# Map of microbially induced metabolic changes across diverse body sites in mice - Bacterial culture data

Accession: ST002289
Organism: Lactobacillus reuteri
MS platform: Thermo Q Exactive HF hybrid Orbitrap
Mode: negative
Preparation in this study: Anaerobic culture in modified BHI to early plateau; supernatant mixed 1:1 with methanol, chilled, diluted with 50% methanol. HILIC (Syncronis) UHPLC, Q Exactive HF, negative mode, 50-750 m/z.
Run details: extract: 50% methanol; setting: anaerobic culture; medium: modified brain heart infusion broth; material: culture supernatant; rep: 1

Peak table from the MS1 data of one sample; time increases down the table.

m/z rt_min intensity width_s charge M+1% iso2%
100.926 2.60 2.3e4 14 - - -
186.954 2.60 1.7e4 5 - - -
89.017 2.60 1.2e4 8 - - -
250.071 2.60 1.2e4 18 - - -
89.040 2.62 6.6e4 3 - - -
231.047 2.63 1.3e4 21 - - -
89.009 2.64 7.2e4 3 - - -
89.008 2.65 7.9e4 4 - - -
100.926 2.65 2.0e4 3 - - -
116.928 2.66 1.1e5 11 - - -
88.040 2.66 1.1e5 14 - - -
89.040 2.66 8.9e4 5 - - -
89.018 2.66 1.6e4 5 - - -
89.006 2.66 1.4e4 3 - - -
89.040 2.68 8.2e4 5 - - -
89.018 2.68 1.4e4 4 - - -
89.008 2.69 8.9e4 2 - - -
228.106 2.69 3.7e4 19 1 8 -
89.029 2.69 2.1e4 4 - - -
89.041 2.69 1.8e4 3 - - -
89.017 2.69 1.7e4 5 - - -
192.066 2.70 1.1e5 18 1 10 -
83.025 2.70 7.9e4 9 - - -
89.018 2.70 2.2e4 3 - - -
89.041 2.70 1.6e4 4 - - -
100.914 2.71 1.7e4 12 - - -
89.006 2.71 1.5e4 5 - - -
71.014 2.71 1.4e4 28 - - -
317.134 2.71 1.2e4 15 - - -
89.008 2.72 1.1e5 3 - - -
117.919 2.72 4.2e4 6 - - -
89.019 2.72 2.4e4 6 - - -
89.017 2.72 1.8e4 3 - - -
100.926 2.73 2.1e4 17 - - -
89.042 2.73 1.8e4 5 - - -
89.031 2.73 1.8e4 12 - - -
89.040 2.76 9.9e4 3 - - -
186.954 2.76 2.2e4 9 - - -
100.952 2.76 1.4e4 7 - - -
89.008 2.77 1.2e5 4 - - -
89.019 2.77 2.4e4 4 - - -
91.003 2.78 9.7e4 16 - - -
83.025 2.78 8.3e4 8 - - -
190.017 2.78 4.1e4 12 - - -
89.017 2.78 1.8e4 6 - - -
100.914 2.78 1.6e4 10 - - -
229.118 2.78 1.4e4 18 - - -
89.040 2.79 7.4e4 3 - - -
90.028 2.79 1.6e4 13 - - -
89.006 2.79 1.5e4 5 - - -
197.056 2.80 8.3e4 6 - - -
89.017 2.80 1.8e4 6 - - -
89.018 2.80 1.7e4 3 - - -
89.009 2.82 1.2e5 3 1 4 -
89.041 2.82 2.8e4 3 - - -
161.045 2.83 3.1e4 15 - - -
89.018 2.83 2.4e4 7 - - -
89.030 2.83 1.8e4 19 - - -
89.008 2.84 1.2e5 4 1 4 -
89.018 2.84 2.6e4 4 - - -
116.035 2.84 2.3e4 5 - - -
89.006 2.85 1.8e4 4 - - -
136.862 2.85 1.3e4 26 - - -
216.087 2.86 3.2e4 14 - - -
155.873 2.86 2.3e4 22 - - -
197.056 2.88 9.8e4 11 1 8 -
89.017 2.88 1.8e4 4 - - -
184.043 2.88 1.6e4 13 - - -
100.952 2.88 1.6e4 5 - - -
89.008 2.89 9.7e4 2 - - -
83.025 2.89 8.3e4 3 - - -
89.031 2.89 2.0e4 12 - - -
176.038 2.90 9.1e4 14 1 7 4
89.018 2.90 2.8e4 3 - - -
313.048 2.90 1.8e4 13 - - -
182.027 2.90 1.4e4 15 - - -
89.009 2.91 1.0e5 3 - - -
198.022 2.91 3.4e4 11 - - -
244.027 2.91 2.8e4 13 1 13 -
89.020 2.91 1.9e4 9 - - -
57.975 2.91 1.2e4 3 - - -
89.040 2.92 8.7e4 5 - - -
89.028 2.92 2.2e4 13 - - -
89.017 2.93 2.0e4 5 - - -
90.029 2.93 1.6e4 4 - - -
229.036 2.95 2.1e4 13 - - -
116.928 2.96 9.6e4 17 - - -
116.035 2.96 4.4e4 13 - - -
186.954 2.96 2.4e4 18 - - -
89.019 2.96 1.7e4 16 - - -
100.952 2.97 1.6e4 10 - - -
89.040 2.98 1.2e5 3 - - -
89.040 3.00 1.2e5 3 - - -
89.008 3.02 1.2e5 3 - - -
89.017 3.02 1.6e4 6 - - -
89.009 3.03 1.2e5 4 - - -
105.960 3.03 9.4e4 14 - - -
188.056 3.03 7.0e4 14 1 8 -
100.914 3.03 1.6e4 11 - - -
89.017 3.04 1.9e4 6 - - -
89.031 3.04 1.7e4 5 - - -
90.029 3.04 1.6e4 8 - - -
334.106 3.04 1.3e4 16 - - -
89.040 3.05 1.2e5 4 - - -
182.045 3.05 1.6e4 19 - - -
179.055 3.05 1.3e4 34 - - -
244.075 3.06 2.3e4 25 - - -
89.018 3.06 1.9e4 4 - - -
89.028 3.06 1.9e4 12 - - -
100.952 3.06 1.5e4 3 - - -
89.008 3.09 1.1e5 6 - - -
89.040 3.09 7.2e4 3 - - -
89.040 3.10 9.1e4 3 - - -
91.003 3.10 9.1e4 8 - - -
89.018 3.12 2.0e4 11 - - -
100.925 3.12 1.6e4 4 - - -
89.009 3.13 6.3e4 3 - - -
83.025 3.16 1.2e5 13 - - -
89.009 3.17 1.2e5 3 - - -
116.928 3.17 9.6e4 7 - - -
138.019 3.17 2.8e4 8 - - -
89.019 3.18 3.7e4 5 - - -
160.061 3.18 2.9e4 13 - - -
339.116 3.18 2.8e4 7 - - -
455.213 3.18 1.5e4 5 - - -
137.024 3.18 1.3e4 8 - - -
89.029 3.19 3.9e4 6 - - -
89.018 3.19 3.6e4 3 - - -
100.926 3.20 2.4e4 18 - - -
117.055 3.21 1.2e5 3 - - -
312.119 3.21 5.3e4 7 - - -
196.022 3.21 3.1e4 10 - - -
182.027 3.21 2.1e4 5 - - -
147.029 3.21 1.9e4 8 - - -
119.050 3.21 1.7e4 8 - - -
191.007 3.21 1.5e4 5 - - -
240.977 3.21 1.4e4 56 - - -
183.113 3.21 1.4e4 15 - - -
68.014 3.22 8.5e4 16 - - -
217.011 3.22 6.1e4 28 - - -
124.001 3.22 4.4e4 5 - - -
169.025 3.22 4.2e4 7 - - -
188.092 3.22 3.9e4 9 - - -
84.990 3.22 3.0e4 5 - - -
334.101 3.22 2.8e4 6 - - -
172.985 3.22 2.6e4 12 - - -
100.926 3.22 2.6e4 3 - - -
190.949 3.22 2.5e4 3 - - -
234.975 3.22 1.8e4 5 - - -
295.090 3.22 1.8e4 8 - - -
277.068 3.22 1.8e4 9 - - -
251.921 3.22 1.5e4 15 - - -
133.014 3.22 1.3e4 8 - - -
243.084 3.22 1.3e4 6 - - -
269.024 3.22 1.3e4 12 - - -
111.019 3.23 4.0e4 5 - - -
184.934 3.23 2.4e4 37 - - -
136.051 3.23 2.1e4 7 - - -
152.961 3.23 2.0e4 48 - - -
280.079 3.23 1.4e4 8 - - -
74.962 3.23 1.3e4 7 - - -
139.944 3.24 5.1e4 31 - - -
110.035 3.24 4.2e4 6 - - -
186.954 3.24 4.0e4 5 - - -
400.887 3.24 1.8e4 9 - - -
128.928 3.24 1.7e4 14 - - -
191.019 3.24 1.6e4 5 - - -
144.959 3.26 1.1e5 23 - - -
100.915 3.26 3.6e4 3 - - -
89.042 3.26 2.9e4 3 - - -
198.863 3.26 2.5e4 12 - - -
297.732 3.26 2.4e4 7 - - -
190.947 3.26 2.2e4 16 - - -
189.949 3.27 9.3e4 21 - - -
89.009 3.27 9.1e4 4 - - -
201.858 3.27 5.0e4 13 - - -
312.835 3.27 4.3e4 17 - - -
100.952 3.27 4.2e4 5 - - -
89.017 3.27 3.3e4 4 - - -
89.249 3.27 2.1e4 3 - - -
145.926 3.27 2.0e4 25 - - -
232.824 3.27 1.5e4 5 - - -
115.943 3.27 1.4e4 5 - - -
218.102 3.28 8.4e4 20 1 10 -
214.107 3.28 6.0e4 7 1 11 -
236.816 3.28 3.4e4 9 - - -
235.819 3.28 2.5e4 9 - - -
88.800 3.28 2.3e4 9 - - -
295.735 3.28 2.0e4 12 - - -
117.919 3.29 5.6e4 27 - - -
89.029 3.29 4.1e4 9 - - -
89.019 3.29 4.0e4 11 - - -
356.861 3.29 3.9e4 14 1 26 -
100.926 3.29 3.7e4 8 - - -
89.031 3.29 3.1e4 3 - - -
182.988 3.29 1.6e4 6 - - -
100.914 3.30 4.0e4 5 - - -
194.905 3.30 3.3e4 19 - - -
189.952 3.30 2.7e4 14 - - -
142.928 3.31 9.7e4 25 - - -
